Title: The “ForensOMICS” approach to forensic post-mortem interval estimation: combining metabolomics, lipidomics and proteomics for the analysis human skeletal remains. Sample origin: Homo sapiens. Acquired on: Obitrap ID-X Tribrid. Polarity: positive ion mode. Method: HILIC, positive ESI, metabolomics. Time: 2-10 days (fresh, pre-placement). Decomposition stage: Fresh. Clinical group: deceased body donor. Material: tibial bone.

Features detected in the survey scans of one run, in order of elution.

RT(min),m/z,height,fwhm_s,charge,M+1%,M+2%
5.69,128.0813,6.1e4,6,-,-,-
5.69,864.5333,5.3e4,6,-,-,-
5.69,663.4517,5.2e4,17,-,-,-
5.69,130.1625,4.9e4,6,-,-,-
5.69,492.3758,4.7e4,7,-,-,-
5.69,498.2657,4.7e4,9,-,-,-
5.69,760.4603,4.6e4,13,-,-,-
5.69,832.5029,4.5e4,5,-,-,-
5.69,160.1074,4.5e4,9,-,-,-
5.69,584.4711,4.4e4,8,-,-,-
5.69,350.3256,4.4e4,14,-,-,-
5.69,528.9055,4.2e4,12,-,-,-
5.69,700.4244,4.2e4,13,-,-,-
5.69,695.4794,4.2e4,9,-,-,-
5.71,636.7781,8.9e4,16,-,-,-
5.71,887.6063,6.6e4,26,2,84,-
5.72,557.9129,2.8e5,8,-,-,-
5.72,904.6899,2.0e5,19,1,54,27
5.72,491.3727,1.9e5,32,-,-,-
5.72,816.6378,1.8e5,6,-,-,-
5.72,948.7158,1.7e5,16,-,-,-
5.72,368.1921,1.6e5,5,-,-,-
5.72,304.2987,1.6e5,38,-,-,-
5.72,563.4012,1.6e5,11,-,-,-
5.72,533.7161,1.5e5,11,-,-,-
5.72,728.5858,1.5e5,5,-,-,-
5.72,592.4175,1.4e5,13,3,106,-
5.72,684.5598,1.4e5,11,1,40,-
5.72,482.4038,1.1e5,18,1,35,-
5.72,621.7680,1.1e5,5,-,-,-
5.72,552.4816,1.1e5,6,-,-,-
5.72,744.5807,1.1e5,7,-,-,-
5.72,553.7232,1.0e5,15,-,-,-
5.72,843.5803,1.0e5,6,-,-,-
5.72,596.5075,9.8e4,9,1,54,-
5.72,993.7456,9.3e4,11,-,-,-
5.72,305.1558,9.3e4,5,-,-,-
5.72,539.0478,9.0e4,13,3,158,-
5.72,534.3858,8.7e4,4,-,-,-
5.72,496.4195,8.0e4,11,-,-,-
5.72,469.3595,7.9e4,12,2,67,-
5.72,863.5335,7.8e4,6,-,-,-
5.72,865.5938,7.8e4,6,1,57,-
5.72,612.5022,7.5e4,6,-,-,-
5.72,651.1188,7.4e4,10,-,-,-
5.72,524.4501,6.9e4,8,-,-,-
5.72,880.6125,6.6e4,12,-,-,-
5.72,424.3624,6.3e4,6,-,-,-
5.72,877.6620,6.3e4,6,-,-,-
5.72,512.4140,6.1e4,13,-,-,-
5.72,332.3300,6.0e4,21,-,-,-
5.72,327.3803,5.8e4,20,-,-,-
5.72,556.4400,5.7e4,10,-,-,-
5.72,390.1741,5.7e4,8,-,-,-
5.72,945.6478,5.5e4,6,-,-,-
5.72,408.3673,5.2e4,7,-,-,-
5.72,910.1205,5.0e4,6,-,-,-
5.72,393.2087,4.9e4,5,-,-,-
5.72,217.1041,4.8e4,6,-,-,-
5.72,261.1299,4.7e4,12,-,-,-
5.72,121.9656,4.7e4,126,-,-,-
5.72,437.2344,4.6e4,4,-,-,-
5.73,777.5414,2.7e5,16,2,79,-
5.73,835.5832,2.7e5,18,2,117,-
5.73,608.3832,2.5e5,11,-,-,-
5.73,535.9001,2.5e5,19,2,43,-
5.73,505.8896,2.4e5,27,2,35,-
5.73,857.5960,2.3e5,12,2,86,-
5.73,577.7420,2.3e5,11,-,-,-
5.73,799.5545,2.3e5,6,-,-,-
5.73,860.6636,2.2e5,11,-,-,-
5.73,821.5675,2.1e5,4,-,-,-
5.73,721.5042,1.8e5,4,1,41,-
5.73,797.4949,1.8e5,4,-,-,-
5.73,607.4274,1.5e5,10,-,-,-
5.73,771.0490,1.4e5,7,-,-,-
5.73,901.6218,1.4e5,3,2,67,-
5.73,696.4352,1.4e5,12,-,-,-
5.73,526.4296,1.3e5,12,1,20,-
5.73,880.1109,1.3e5,43,-,-,-
5.73,964.7106,1.2e5,4,1,50,-
5.73,788.6063,1.2e5,6,-,-,-
5.73,508.4554,1.1e5,8,-,-,-
5.73,920.6844,1.1e5,12,1,58,-
5.73,680.4767,1.0e5,6,-,-,-
5.73,924.6373,9.5e4,3,-,-,-
5.73,612.4242,9.3e4,4,3,119,-
5.73,570.4557,9.1e4,39,-,-,-
5.73,394.3515,8.9e4,17,-,-,-
5.73,732.4586,8.1e4,9,-,-,-
5.73,708.5093,8.1e4,26,1,56,-
5.73,666.1287,7.9e4,10,-,-,-
5.73,349.1823,7.9e4,4,-,-,-
5.73,598.0834,7.6e4,9,-,-,-
5.73,716.4341,7.4e4,4,-,-,-
5.73,537.5334,7.3e4,3,-,-,-
5.73,600.4658,7.3e4,4,-,-,-
5.73,426.2450,6.9e4,4,-,-,-
5.73,801.0581,6.8e4,2,-,-,-
5.73,776.4837,6.6e4,3,-,-,-
